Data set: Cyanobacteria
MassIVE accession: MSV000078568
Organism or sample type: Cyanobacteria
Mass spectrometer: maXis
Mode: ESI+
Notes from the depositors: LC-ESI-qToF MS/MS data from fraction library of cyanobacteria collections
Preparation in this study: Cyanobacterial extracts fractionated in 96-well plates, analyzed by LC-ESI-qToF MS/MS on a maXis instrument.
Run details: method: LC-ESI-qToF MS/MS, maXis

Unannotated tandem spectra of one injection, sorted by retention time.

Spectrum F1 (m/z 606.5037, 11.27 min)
97.910:2 153.054:2 184.893:3 231.063:3 269.137:2 282.315:4 336.927:3 404.311:2 447.905:3 567.089:2 569.484:3 570.359:3 590.417:3 603.406:8 603.573:3 604.414:6 604.473:4 606.505:100

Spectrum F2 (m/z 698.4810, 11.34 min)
226.951:9 362.928:3 430.912:8 479.256:4 498.899:5 562.483:12 563.485:4 564.490:3 566.888:6 591.385:3 630.506:4 631.506:4 682.531:2 695.507:5 696.014:4 696.510:4 696.610:2 698.486:100

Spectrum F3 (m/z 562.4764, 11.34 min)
70.029:6 158.964:21 193.122:7 226.952:25 357.149:6 362.926:7 430.912:22 465.374:7 525.059:6 530.376:6 557.384:6 558.549:12 559.521:7 559.569:7 560.382:10 560.451:6 560.560:10 562.478:100

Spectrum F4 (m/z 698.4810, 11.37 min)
226.951:20 311.301:3 362.927:8 430.914:15 439.271:4 479.268:3 498.903:4 551.393:3 562.479:9 563.482:5 566.886:11 591.380:7 633.419:3 681.530:5 695.500:3 696.008:6 696.510:3 698.484:100

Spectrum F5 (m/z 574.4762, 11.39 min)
109.077:7 175.151:6 226.950:12 284.291:7 287.163:7 301.038:7 439.144:9 507.141:11 530.518:7 554.513:21 570.734:7 571.470:6 571.490:9 572.401:7 572.467:19 572.516:10 572.573:19 574.480:100

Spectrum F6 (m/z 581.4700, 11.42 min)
226.952:6 228.081:3 254.155:3 255.290:3 411.154:3 447.901:6 456.844:3 492.541:3 536.572:7 548.134:4 566.522:3 578.502:4 578.578:5 579.355:6 579.460:12 579.586:4 579.658:4 581.474:100

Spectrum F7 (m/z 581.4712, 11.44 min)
226.953:3 254.284:4 298.310:3 311.927:3 379.916:5 447.909:4 452.317:3 492.548:3 536.576:4 537.576:3 578.435:4 578.557:4 579.341:4 579.410:3 579.456:5 579.514:4 579.596:3 581.475:100

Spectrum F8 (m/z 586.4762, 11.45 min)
176.151:6 189.092:6 278.217:6 282.285:6 305.177:6 312.312:6 370.260:6 554.906:6 556.365:6 582.409:7 582.937:6 583.481:13 583.627:6 583.885:7 584.372:10 584.497:8 584.937:6 586.482:100

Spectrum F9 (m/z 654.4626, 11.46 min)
158.960:5 226.954:8 310.207:6 310.956:7 352.228:7 366.391:5 369.131:6 493.572:7 518.415:9 583.475:5 586.480:100 587.482:53 588.479:7 589.501:6 608.459:12 632.574:6 651.486:10 652.502:8

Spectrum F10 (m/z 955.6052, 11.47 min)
214.117:17 226.951:16 255.122:15 271.156:21 299.146:17 343.171:20 388.250:14 430.909:17 431.222:14 431.274:27 475.303:14 566.902:16 587.482:14 797.490:16 840.536:39 841.536:28 953.699:14 955.616:100

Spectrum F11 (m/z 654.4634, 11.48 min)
145.105:7 212.913:7 226.957:9 282.316:14 331.391:8 354.224:10 369.173:7 394.397:6 518.409:7 586.479:100 587.307:8 587.482:56 588.489:14 608.467:9 641.160:9 651.505:8 651.720:9 652.461:7

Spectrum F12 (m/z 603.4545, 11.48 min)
205.191:7 226.951:7 242.245:7 292.208:11 354.146:8 393.398:8 416.266:10 439.150:8 501.383:8 546.965:9 561.582:9 590.523:7 600.479:11 601.443:13 601.460:16 601.565:10 601.608:8 603.455:100

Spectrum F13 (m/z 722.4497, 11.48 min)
158.968:8 184.793:8 207.139:9 254.142:9 440.394:10 489.900:8 552.199:8 586.477:100 587.482:45 588.489:12 589.501:10 654.476:8 685.428:13 686.420:7 718.814:16 719.819:22 720.480:12 722.448:12

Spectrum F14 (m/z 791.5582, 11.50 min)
226.952:29 227.949:5 250.145:5 251.095:6 262.081:6 362.917:8 383.238:5 444.224:5 470.280:5 539.392:5 577.343:5 651.863:6 730.535:9 788.859:6 788.899:7 789.551:10 789.644:6 791.562:100

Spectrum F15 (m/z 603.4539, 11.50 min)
226.949:10 285.137:12 313.279:12 362.926:17 363.950:10 439.130:10 464.400:11 503.869:9 508.139:9 524.353:11 528.393:10 534.439:10 556.327:9 600.483:11 601.487:16 601.531:17 601.855:10 603.458:100

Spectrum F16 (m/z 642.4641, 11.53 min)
192.120:9 251.050:9 266.266:14 357.262:10 371.162:11 574.482:100 575.486:67 575.786:10 576.489:28 596.465:11 598.957:10 606.395:11 611.418:9 639.404:20 640.371:12 640.443:38 640.627:14 640.948:13

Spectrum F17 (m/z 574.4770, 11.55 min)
226.950:14 276.275:7 301.180:7 362.334:8 430.924:7 437.189:7 450.938:8 463.182:7 518.550:8 531.040:7 531.526:14 571.329:25 571.438:10 572.318:17 572.351:16 572.464:12 572.516:8 574.479:100

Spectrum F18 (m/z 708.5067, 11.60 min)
439.202:10 440.210:15 495.267:100 496.263:18 500.896:7 507.143:7 551.327:30 552.331:7 574.482:19 607.385:10 608.387:7 663.456:73 664.456:53 665.458:13 704.513:8 705.518:17 706.516:10 708.514:96

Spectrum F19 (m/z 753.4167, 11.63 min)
94.067:5 158.967:10 226.950:18 341.154:6 395.941:5 419.244:5 519.557:5 549.396:6 581.440:6 590.481:5 602.286:6 677.438:7 685.434:100 686.437:60 687.431:9 751.362:5 751.492:6 751.571:7

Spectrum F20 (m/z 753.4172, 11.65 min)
94.064:7 216.927:6 217.079:6 226.953:18 362.924:5 430.909:10 494.545:6 566.876:7 685.434:100 686.435:45 686.505:6 687.437:8 688.453:6 709.394:6 750.542:6 751.483:6 751.538:9 753.421:19

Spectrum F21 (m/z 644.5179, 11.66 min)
173.100:9 213.085:11 226.961:13 344.258:9 393.157:10 417.298:10 423.195:14 535.323:47 536.331:13 537.346:10 574.477:32 575.486:20 578.473:18 626.520:9 640.954:15 642.260:13 642.971:11 644.526:100

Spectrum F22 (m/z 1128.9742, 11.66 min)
158.965:8 226.951:10 242.937:5 347.200:6 361.187:5 387.002:5 430.910:5 465.322:5 466.534:100 467.535:28 468.536:9 472.267:5 475.139:5 611.717:5 685.437:7 806.157:5 1077.253:5 1128.986:8

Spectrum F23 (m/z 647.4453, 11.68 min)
167.072:4 213.079:4 226.954:7 294.136:3 294.943:3 362.928:3 365.200:2 535.324:7 536.333:6 537.338:5 576.402:3 578.477:5 579.484:6 644.477:4 644.521:11 645.480:5 645.523:9 647.450:100

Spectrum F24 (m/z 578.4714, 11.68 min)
154.023:6 158.967:10 226.947:9 242.925:7 284.307:6 464.524:5 490.425:16 492.549:7 512.572:5 518.452:8 536.438:15 537.444:9 548.577:5 575.332:5 575.436:8 575.483:16 576.409:7 578.478:100

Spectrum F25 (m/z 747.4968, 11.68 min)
205.087:17 223.097:17 226.956:10 233.079:8 251.090:52 269.096:8 523.248:10 575.349:11 576.348:7 576.391:7 632.409:9 635.373:7 685.452:9 687.478:13 688.481:10 744.534:27 745.540:17 747.503:100

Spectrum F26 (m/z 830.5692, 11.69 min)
158.964:9 187.110:7 226.953:13 227.961:8 242.149:9 243.150:10 288.166:9 306.176:11 328.157:8 334.167:14 405.344:11 556.861:8 718.446:11 768.534:9 770.549:14 771.558:10 828.556:19 830.571:100

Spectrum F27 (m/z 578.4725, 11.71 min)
171.804:2 226.952:5 254.281:2 282.314:2 490.418:2 491.422:2 492.551:1 518.452:2 536.440:2 536.573:3 540.867:1 570.849:1 575.443:2 575.484:3 575.623:1 576.387:3 576.498:5 578.476:100

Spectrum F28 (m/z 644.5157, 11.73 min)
213.076:7 226.949:9 304.890:6 362.145:6 439.142:6 507.144:6 518.449:5 535.325:6 536.317:9 576.493:12 578.473:14 579.476:22 640.462:6 640.937:7 641.409:6 641.543:6 641.951:6 644.520:100

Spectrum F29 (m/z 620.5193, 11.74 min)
105.068:7 226.952:13 277.112:7 289.247:13 301.211:10 311.293:12 336.289:7 336.939:7 338.346:7 340.357:16 409.956:8 419.316:7 510.568:7 584.489:7 604.528:13 617.421:16 618.518:9 620.521:100

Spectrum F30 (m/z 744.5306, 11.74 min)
187.076:9 200.954:9 205.084:23 226.952:14 233.079:15 251.090:100 252.095:22 269.104:32 575.354:26 577.371:9 632.405:11 635.374:13 684.521:15 687.480:27 688.493:11 742.520:28 742.810:12 744.531:64

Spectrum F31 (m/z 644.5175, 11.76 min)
211.059:4 343.259:4 363.175:3 371.167:4 376.272:4 423.185:6 430.912:3 475.304:4 507.184:3 576.495:7 577.513:4 578.472:5 579.478:4 640.562:3 641.451:5 642.431:4 642.919:5 644.520:100

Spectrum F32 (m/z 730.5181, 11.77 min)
149.068:14 226.952:18 252.873:12 293.170:13 332.242:11 362.926:9 430.910:10 431.332:10 685.437:100 686.440:84 687.442:32 688.450:13 727.505:75 727.567:10 728.009:78 728.509:73 729.005:19 730.520:26

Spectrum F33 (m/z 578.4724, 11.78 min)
226.270:7 226.954:10 254.285:9 261.913:6 268.965:14 282.311:7 490.423:9 491.423:6 492.551:8 536.570:7 537.580:9 548.358:7 575.477:11 576.306:6 576.383:17 576.495:100 576.600:8 578.478:61

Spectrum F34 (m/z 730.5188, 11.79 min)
158.968:12 208.136:19 226.953:36 331.232:19 385.341:14 430.920:12 673.451:13 685.434:58 686.441:65 687.443:36 727.508:100 727.764:19 728.010:89 728.448:23 728.508:67 728.592:21 729.005:22 730.527:41

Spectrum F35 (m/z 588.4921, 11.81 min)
124.088:5 181.154:4 226.953:9 239.201:4 281.142:4 286.274:5 338.343:4 343.694:5 364.234:6 386.989:4 452.728:5 453.887:5 554.929:6 569.186:5 585.625:5 586.477:23 586.537:9 588.494:100

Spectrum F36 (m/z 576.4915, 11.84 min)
148.114:8 203.030:8 226.952:23 270.278:9 339.934:8 371.165:16 393.272:8 409.111:8 443.892:9 532.531:7 542.479:9 573.399:15 573.566:14 574.401:10 574.469:24 574.581:8 574.917:8 576.494:100

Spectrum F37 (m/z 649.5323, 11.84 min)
226.955:5 243.939:6 280.875:4 288.291:4 292.986:5 309.179:5 325.355:4 399.269:4 420.389:5 430.913:5 447.905:9 535.320:9 559.401:4 578.508:5 579.517:4 647.446:46 647.522:6 649.540:100

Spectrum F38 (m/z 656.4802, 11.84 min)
197.083:26 219.131:19 225.076:29 226.947:22 262.077:14 344.240:17 421.246:14 437.224:24 461.360:14 467.339:16 489.330:19 549.336:33 549.393:15 588.495:100 589.500:45 590.505:16 621.685:15 654.619:25

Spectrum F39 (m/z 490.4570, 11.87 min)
196.879:20 226.949:46 242.286:18 247.201:19 270.312:19 357.866:20 405.784:19 422.210:22 422.877:16 425.143:21 441.053:20 449.165:16 458.235:25 487.367:16 487.801:18 488.326:30 488.825:21 490.456:100

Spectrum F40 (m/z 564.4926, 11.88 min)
158.966:13 226.952:41 235.178:7 237.181:12 251.175:7 268.300:9 280.175:7 281.295:7 284.307:7 294.938:22 362.927:55 430.913:55 507.559:10 561.398:11 561.447:11 562.362:8 562.482:22 564.493:100

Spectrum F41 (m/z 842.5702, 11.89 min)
158.965:10 226.953:46 291.191:27 305.209:11 328.151:15 346.163:24 362.925:9 364.173:15 415.316:10 498.902:11 566.882:9 567.897:13 585.447:27 670.415:15 702.875:20 782.557:19 783.556:25 842.571:100

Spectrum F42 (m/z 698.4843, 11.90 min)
158.965:9 175.109:10 226.952:100 294.940:9 310.909:12 311.285:20 312.300:12 318.297:9 362.929:10 430.913:31 498.905:23 538.596:9 564.493:39 565.499:22 566.888:31 567.913:13 580.550:10 698.483:42

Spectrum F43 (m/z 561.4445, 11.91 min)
150.068:5 218.931:6 227.952:5 228.238:6 235.170:11 263.303:5 280.258:5 289.085:7 517.010:6 517.471:7 526.327:7 529.345:6 558.561:15 558.695:6 559.383:14 559.517:21 559.559:17 561.446:100

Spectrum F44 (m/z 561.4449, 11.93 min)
137.914:2 226.949:3 235.170:4 330.851:3 357.144:2 393.174:3 478.068:2 493.128:3 505.309:3 524.887:3 525.859:2 558.483:3 558.556:24 559.383:13 559.467:3 559.524:11 559.565:13 561.450:100

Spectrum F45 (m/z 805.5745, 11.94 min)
146.119:50 166.088:7 226.951:47 294.945:13 362.928:6 377.274:8 430.912:10 488.436:17 489.430:6 498.909:12 538.825:6 547.441:7 611.286:7 801.578:8 802.549:6 803.563:15 803.682:6 805.583:100

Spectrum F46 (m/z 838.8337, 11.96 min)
226.953:100 291.194:11 318.165:12 346.166:29 362.930:21 430.918:13 498.910:10 566.891:44 585.450:11 634.872:16 670.436:13 702.870:35 703.881:11 770.851:13 782.549:22 783.572:10 834.568:11 835.578:11

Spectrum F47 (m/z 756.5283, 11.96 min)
226.951:20 302.142:6 320.152:12 321.148:6 363.860:5 422.314:5 424.337:9 584.395:7 588.499:9 589.491:7 620.534:8 644.407:7 654.487:6 696.533:9 710.462:5 753.573:6 754.557:9 756.539:100

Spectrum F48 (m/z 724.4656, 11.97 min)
113.018:4 226.951:12 291.191:3 419.387:6 530.510:3 548.098:4 588.496:63 589.497:17 590.497:7 601.441:3 621.612:4 656.144:4 685.240:4 685.437:100 686.439:54 687.442:12 694.376:4 721.473:8

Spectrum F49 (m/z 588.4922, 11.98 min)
151.150:1 226.948:2 276.216:1 285.863:1 333.205:1 453.173:1 456.840:1 469.426:1 504.329:1 521.154:1 553.400:1 555.356:2 560.984:1 585.494:1 586.479:3 586.536:2 586.584:2 588.497:100

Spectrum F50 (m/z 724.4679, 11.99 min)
158.963:4 268.146:3 318.869:3 329.243:3 588.498:23 589.501:16 590.511:8 658.511:5 661.453:4 667.112:4 685.435:100 686.438:40 687.438:7 688.442:4 721.475:5 722.472:4 722.530:10 722.814:4

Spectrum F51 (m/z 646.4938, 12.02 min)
136.108:9 158.962:15 164.106:9 195.065:13 326.875:9 355.327:9 362.941:10 477.319:10 564.505:9 566.886:9 576.497:15 578.511:100 578.585:8 579.516:36 580.505:12 644.501:15 644.577:9 644.704:9

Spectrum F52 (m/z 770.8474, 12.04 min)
158.963:36 159.970:11 187.075:11 226.953:100 227.959:12 260.113:12 295.136:11 354.229:11 362.922:35 365.177:12 430.914:39 498.514:12 498.904:42 566.892:20 634.868:20 700.534:13 702.857:20 768.577:16

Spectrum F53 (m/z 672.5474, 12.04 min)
165.146:9 226.950:19 291.156:9 401.934:9 475.118:9 535.507:9 601.492:16 629.375:54 630.375:21 655.944:9 668.633:9 669.473:17 669.972:38 670.458:15 670.504:11 670.941:10 670.986:10 672.554:100

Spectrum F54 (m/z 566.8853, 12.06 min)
110.842:7 158.964:20 226.952:100 227.956:11 254.289:7 282.316:8 294.938:25 362.926:69 363.929:15 430.911:33 431.905:11 468.434:10 498.896:10 524.575:7 548.481:12 549.495:8 564.489:7 564.620:11

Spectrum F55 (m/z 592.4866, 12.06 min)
184.891:5 243.151:7 282.316:5 317.162:6 379.929:6 388.856:8 458.930:5 490.419:9 491.436:9 520.055:5 555.346:5 576.864:6 588.552:6 589.497:6 590.040:7 590.392:6 590.513:12 592.492:100

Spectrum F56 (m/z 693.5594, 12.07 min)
158.959:3 226.949:8 298.306:3 300.331:3 330.244:3 357.144:3 430.908:3 436.282:3 454.902:3 488.868:4 589.455:3 628.465:3 658.458:3 690.782:10 691.470:4 691.606:3 691.778:7 693.562:100

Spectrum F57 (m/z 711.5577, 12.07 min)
174.943:7 226.949:14 244.926:7 301.174:11 395.104:7 415.328:39 416.332:10 437.138:8 455.317:10 495.257:10 505.876:8 576.493:54 577.498:22 645.430:7 689.615:8 708.729:8 709.512:11 711.565:100

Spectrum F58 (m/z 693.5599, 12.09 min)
199.085:2 216.923:4 226.950:3 232.927:2 270.988:2 384.973:2 392.916:2 455.335:2 509.741:2 514.492:2 558.436:2 677.337:2 690.558:3 690.783:3 691.463:2 691.534:3 691.789:5 693.564:100

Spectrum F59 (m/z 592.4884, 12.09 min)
166.129:4 200.948:5 226.947:8 243.933:5 252.878:6 490.417:14 493.554:6 550.582:6 568.355:5 589.393:7 589.495:15 589.545:5 589.716:6 590.400:5 590.467:7 590.514:7 590.528:9 592.489:100

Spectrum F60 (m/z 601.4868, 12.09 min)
158.964:15 167.215:8 216.939:9 226.951:26 228.954:10 294.941:12 359.261:18 362.932:23 369.150:8 373.286:56 374.279:24 383.015:8 430.921:18 555.512:10 580.541:9 598.599:9 598.896:9 601.491:100
